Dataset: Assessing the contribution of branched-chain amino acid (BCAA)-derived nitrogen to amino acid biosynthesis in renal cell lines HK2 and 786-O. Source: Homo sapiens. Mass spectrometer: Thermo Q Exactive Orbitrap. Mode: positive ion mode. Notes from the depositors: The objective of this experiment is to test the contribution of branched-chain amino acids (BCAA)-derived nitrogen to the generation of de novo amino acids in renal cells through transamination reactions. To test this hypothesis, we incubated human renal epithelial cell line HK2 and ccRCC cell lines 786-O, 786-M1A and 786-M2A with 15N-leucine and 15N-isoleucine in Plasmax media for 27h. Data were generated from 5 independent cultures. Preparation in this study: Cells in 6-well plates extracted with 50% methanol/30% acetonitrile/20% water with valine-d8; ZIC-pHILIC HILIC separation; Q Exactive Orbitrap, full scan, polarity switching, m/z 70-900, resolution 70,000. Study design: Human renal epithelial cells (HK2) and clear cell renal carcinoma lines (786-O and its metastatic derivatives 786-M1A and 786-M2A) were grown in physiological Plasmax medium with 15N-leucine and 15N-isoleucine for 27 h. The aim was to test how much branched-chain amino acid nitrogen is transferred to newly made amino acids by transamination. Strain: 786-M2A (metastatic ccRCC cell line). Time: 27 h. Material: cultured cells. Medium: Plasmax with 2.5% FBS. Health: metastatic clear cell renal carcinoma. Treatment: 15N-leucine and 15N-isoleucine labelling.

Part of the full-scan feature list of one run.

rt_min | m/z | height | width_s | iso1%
13.58 | 606.082 | 1.1e5 | 8 | -
13.60 | 712.290 | 1.5e5 | 14 | -
13.60 | 146.081 | 1.3e5 | 162 | -
13.60 | 237.169 | 9.7e4 | 61 | -
13.60 | 176.989 | 8.7e4 | 111 | -
13.62 | 284.196 | 1.2e5 | 51 | -
13.62 | 205.154 | 9.8e4 | 9 | -
13.62 | 302.147 | 9.8e4 | 51 | -
13.62 | 364.201 | 9.6e4 | 8 | -
13.62 | 374.062 | 9.0e4 | 29 | -
13.62 | 310.206 | 8.7e4 | 9 | -
13.62 | 350.986 | 8.6e4 | 25 | -
13.64 | 430.070 | 1.1e5 | 53 | -
13.64 | 712.432 | 9.4e4 | 8 | -
13.67 | 156.076 | 5.2e5 | 59 | -
13.67 | 194.117 | 4.9e5 | 170 | -
13.67 | 665.335 | 1.2e5 | 11 | -
13.67 | 246.133 | 9.0e4 | 15 | -
13.67 | 335.157 | 8.9e4 | 18 | -
13.69 | 85.051 | 1.2e5 | 114 | -
13.69 | 712.362 | 1.1e5 | 15 | -
13.69 | 92.070 | 1.0e5 | 40 | -
13.69 | 405.198 | 9.4e4 | 47 | -
13.69 | 432.067 | 8.9e4 | 44 | -
13.71 | 315.157 | 1.6e5 | 45 | -
13.71 | 297.915 | 9.7e4 | 53 | -
13.73 | 319.897 | 9.1e4 | 25 | -
13.75 | 261.120 | 1.1e6 | 67 | -
13.75 | 235.080 | 3.2e5 | 71 | -
13.75 | 320.242 | 3.0e5 | 392 | -
13.75 | 716.637 | 1.8e5 | 11 | -
13.75 | 332.278 | 1.0e5 | 20 | -
13.75 | 506.957 | 8.5e4 | 6 | -
13.77 | 98.984 | 9.2e5 | 23 | -
13.77 | 712.787 | 2.5e5 | 11 | -
13.77 | 122.096 | 2.1e5 | 183 | -
13.77 | 399.143 | 1.7e5 | 26 | -
13.77 | 716.552 | 1.5e5 | 16 | -
13.77 | 252.002 | 9.3e4 | 25 | -
13.79 | 716.220 | 4.6e5 | 11 | -
